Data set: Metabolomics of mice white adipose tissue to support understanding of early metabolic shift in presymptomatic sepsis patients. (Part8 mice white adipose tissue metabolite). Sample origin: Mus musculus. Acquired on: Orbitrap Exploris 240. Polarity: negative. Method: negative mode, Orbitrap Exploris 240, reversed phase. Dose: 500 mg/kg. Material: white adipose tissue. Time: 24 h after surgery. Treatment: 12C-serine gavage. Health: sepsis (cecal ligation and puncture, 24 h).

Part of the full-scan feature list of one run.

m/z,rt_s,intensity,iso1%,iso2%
211.918,5,7.3e5,-,-
167.928,5,3.9e5,-,-
213.915,5,2.4e5,-,-
304.869,7,2.2e5,-,-
348.859,7,2.1e5,-,-
145.931,7,2.3e6,3,2
221.947,7,1.2e6,-,-
102.949,7,6.6e5,-,-
231.932,7,6.0e5,-,-
177.957,7,5.6e5,3,-
187.942,8,5.1e5,-,-
511.793,8,2.0e5,22,-
146.939,9,2.3e6,2,-
190.928,9,1.4e6,-,-
336.859,9,6.7e5,-,-
180.900,9,3.9e5,-,-
98.907,9,3.6e5,-,-
136.910,9,2.4e5,-,-
326.830,9,2.4e5,15,-
656.715,9,2.0e5,28,13
308.864,9,2.0e5,-,-
465.787,9,1.6e5,38,-
307.856,9,2.1e5,-,-
170.871,9,1.5e5,-,-
132.868,13,1.7e6,-,-
134.865,13,1.6e6,-,-
136.863,13,5.5e5,-,-
230.766,13,1.5e5,-,-
155.874,14,7.7e5,-,-
102.949,14,5.6e5,-,-
232.764,14,2.2e5,-,-
234.761,14,1.5e5,-,-
344.866,14,2.1e5,-,-
157.872,15,4.7e5,-,-
112.986,19,3.4e5,-,-
198.936,21,1.0e6,-,-
170.941,23,3.0e5,-,-
154.947,27,1.7e5,-,-
125.873,29,1.1e6,-,-
102.949,29,3.4e5,-,-
127.870,33,9.9e5,-,-
187.874,33,2.3e5,-,-
163.847,33,2.1e5,-,-
189.871,33,1.6e5,-,-
219.845,34,1.7e5,-,-
215.869,37,1.9e6,2,-
207.837,37,5.7e5,-,-
100.934,37,3.8e5,-,-
129.936,37,3.4e5,-,-
219.863,37,2.3e5,-,-
153.913,37,2.0e5,-,-
209.834,37,1.8e5,-,-
144.923,37,1.5e5,-,-
102.949,40,3.7e5,-,-
199.899,42,2.3e5,-,-
125.873,42,1.6e6,-,-
217.866,42,1.2e6,-,-
137.899,42,6.2e5,-,-
161.850,42,2.0e5,-,-
123.902,47,1.7e5,-,-
102.949,48,3.6e5,-,-
129.867,49,1.5e5,-,-
116.928,51,2.0e5,-,-
102.949,52,3.4e5,-,-
102.949,54,3.1e5,-,-
205.840,56,4.8e5,-,-
68.996,58,3.2e5,-,-
235.926,61,2.7e6,5,-
145.931,61,2.2e6,-,-
225.897,61,2.2e6,-,-
135.902,61,1.9e6,-,-
146.961,61,1.2e6,2,-
207.931,61,1.0e6,-,-
227.894,61,7.4e5,3,-
197.902,61,6.6e5,-,-
137.899,61,6.2e5,-,-
158.978,61,5.8e5,12,19
304.914,61,5.2e5,-,-
288.937,61,3.8e5,16,15
163.941,61,2.8e5,-,-
179.936,61,2.0e5,-,-
233.931,61,1.8e5,-,-
123.902,61,1.6e5,-,-
174.956,61,5.8e6,4,1
320.886,61,3.2e5,7,19
130.984,61,2.7e5,8,12
434.871,61,1.9e5,9,11
170.833,62,2.0e5,6,58
98.907,64,1.6e5,-,-
112.986,65,1.2e7,2,1
248.960,65,2.9e6,-,-
316.948,65,1.6e6,-,-
180.973,65,1.2e6,-,-
178.880,65,7.5e5,-,-
121.913,65,4.8e5,-,-
128.960,65,4.1e5,-,-
180.879,65,3.4e5,-,-
394.891,65,3.0e5,-,-
258.916,65,1.5e5,-,-
96.970,66,1.7e6,-,-
78.959,66,3.6e5,-,-
259.022,66,2.9e5,-,-
102.957,66,8.8e5,-,-
140.012,66,1.9e5,-,-
160.842,67,9.9e6,3,102
164.836,67,3.1e6,-,-
92.928,67,9.7e5,-,-
94.925,67,7.7e5,-,-
158.847,67,5.1e5,-,-
166.833,67,3.5e5,-,-
229.012,67,2.4e5,-,-
197.808,68,1.2e8,2,48
195.811,68,9.7e7,2,1
201.802,68,1.2e7,3,7
193.816,68,6.1e6,-,-
202.079,68,2.3e6,17,-
181.966,68,4.2e5,-,-
199.793,68,3.2e5,-,-
201.071,68,2.3e5,-,-
203.074,68,1.7e5,-,-
199.820,68,1.5e5,-,-
124.007,68,3.5e6,-,-
136.910,68,2.1e5,-,-
413.650,69,1.2e6,-,-
411.653,69,1.1e6,-,-
415.647,69,8.1e5,-,-
409.656,69,4.7e5,-,-
417.644,69,3.8e5,-,-
241.758,69,3.8e5,-,-
432.582,69,2.9e5,-,-
434.579,69,2.7e5,-,-
211.831,69,2.3e5,-,-
222.811,69,2.1e5,-,-
239.760,69,1.8e5,-,-
220.814,70,7.3e5,-,-
218.817,70,7.1e5,-,-
177.845,70,3.7e5,-,-
207.837,71,6.4e6,-,-
205.840,71,6.4e6,-,-
161.850,71,2.5e6,3,105
209.834,71,2.1e6,-,-
165.844,71,8.2e5,-,-
203.844,71,3.8e5,-,-
179.842,71,3.3e5,-,-
145.062,71,3.3e5,-,-
125.873,72,2.9e6,3,65
129.867,72,2.8e5,-,-
224.827,72,2.0e5,-,-
159.855,72,1.8e5,-,-
123.878,72,1.5e5,-,-
222.830,72,2.1e5,-,-
259.816,72,2.1e5,-,-
257.819,73,5.6e5,-,-
187.861,73,5.5e5,-,-
255.822,73,5.2e5,-,-
151.077,73,5.1e5,-,-
189.858,73,3.5e5,-,-
343.891,73,2.5e5,-,-
223.849,73,2.2e5,-,-
141.868,73,1.7e5,-,-
303.921,74,2.1e6,8,64
339.898,74,8.8e5,9,97
185.875,74,4.8e5,17,76
146.046,74,3.9e5,-,-
68.996,74,3.7e5,-,-
229.882,74,2.6e5,-,-
221.852,74,2.4e5,-,-
179.056,74,2.4e5,-,-
307.915,74,2.2e5,-,-
215.033,74,1.9e5,-,-
231.879,74,1.8e5,-,-
313.950,74,1.6e5,10,31
347.928,74,1.6e5,-,-
224.803,74,2.3e6,-,-
316.739,74,2.0e6,-,-
226.801,74,1.7e6,-,-
126.905,74,1.5e6,-,-
318.737,74,8.5e5,-,-
252.778,74,7.9e5,-,-
287.747,74,5.8e5,-,-
289.744,74,5.3e5,-,-
254.775,74,4.8e5,-,-
267.944,74,3.3e5,-,-
228.799,74,3.1e5,-,-
395.857,74,2.6e5,-,-
291.741,74,2.1e5,-,-
431.833,74,1.8e5,-,-
247.810,74,1.8e5,-,-
170.871,75,3.9e5,-,-
297.775,75,3.1e5,-,-
299.772,75,2.0e5,-,-
172.868,76,2.9e5,-,-
219.845,77,3.8e5,-,-
221.842,77,2.5e5,-,-
215.868,79,2.8e6,2,66
125.873,79,2.6e6,-,-
225.897,79,1.5e6,3,31
135.902,79,1.3e6,-,-
137.899,79,4.2e5,3,-
197.902,79,3.9e5,-,-
